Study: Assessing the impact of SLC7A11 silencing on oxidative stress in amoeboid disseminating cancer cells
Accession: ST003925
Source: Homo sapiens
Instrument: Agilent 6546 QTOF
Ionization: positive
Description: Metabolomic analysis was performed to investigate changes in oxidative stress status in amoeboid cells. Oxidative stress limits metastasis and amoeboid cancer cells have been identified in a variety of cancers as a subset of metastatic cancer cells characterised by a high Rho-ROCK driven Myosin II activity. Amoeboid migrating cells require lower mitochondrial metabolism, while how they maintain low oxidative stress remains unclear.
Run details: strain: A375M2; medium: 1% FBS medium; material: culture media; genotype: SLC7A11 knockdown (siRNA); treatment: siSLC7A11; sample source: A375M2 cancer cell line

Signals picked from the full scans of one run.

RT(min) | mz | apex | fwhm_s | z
4.90 | 405.017 | 9.8e3 | 28 | -
4.94 | 167.091 | 8.1e3 | 6 | -
4.95 | 242.977 | 2.8e4 | 19 | 1
4.95 | 490.120 | 2.8e4 | 4 | 1
4.95 | 362.194 | 2.0e4 | 5 | -
4.95 | 440.138 | 1.7e4 | 5 | 1
4.95 | 591.162 | 1.5e4 | 4 | -
4.95 | 269.043 | 1.1e4 | 27 | 1
4.95 | 512.101 | 8.6e3 | 4 | -
4.95 | 170.973 | 7.9e3 | 21 | -
4.97 | 148.991 | 3.2e4 | 21 | -
4.97 | 383.035 | 1.9e4 | 25 | 1
4.97 | 376.972 | 1.3e4 | 22 | -
4.97 | 370.955 | 1.1e4 | 13 | -
4.97 | 133.014 | 8.0e3 | 24 | -
4.97 | 262.126 | 7.1e3 | 6 | -
4.99 | 173.011 | 1.3e4 | 11 | -
4.99 | 499.132 | 1.2e4 | 16 | 1
4.99 | 517.030 | 9.0e3 | 14 | -
4.99 | 116.033 | 8.2e3 | 19 | -
5.00 | 157.096 | 4.8e4 | 21 | 1
5.00 | 213.086 | 2.9e4 | 18 | 1
5.00 | 240.998 | 2.0e4 | 12 | -
5.00 | 468.129 | 1.7e4 | 18 | 1
5.00 | 381.056 | 1.3e4 | 11 | 1
5.00 | 112.038 | 1.2e4 | 19 | -
5.00 | 527.130 | 1.1e4 | 9 | 1
5.00 | 100.075 | 8.3e3 | 20 | -
5.00 | 207.043 | 7.1e3 | 21 | -
5.00 | 291.033 | 6.9e3 | 12 | -
5.00 | 269.060 | 6.7e3 | 11 | -
5.00 | 493.069 | 6.6e3 | 7 | -
5.00 | 344.056 | 6.5e3 | 9 | -
5.02 | 110.975 | 4.9e4 | 13 | 1
5.02 | 143.081 | 3.8e4 | 25 | 1
5.02 | 135.002 | 2.8e4 | 13 | 1
5.02 | 258.143 | 1.8e4 | 9 | 1
5.02 | 113.007 | 1.5e4 | 14 | -
5.02 | 521.113 | 1.4e4 | 14 | 1
5.02 | 281.123 | 1.4e4 | 12 | 1
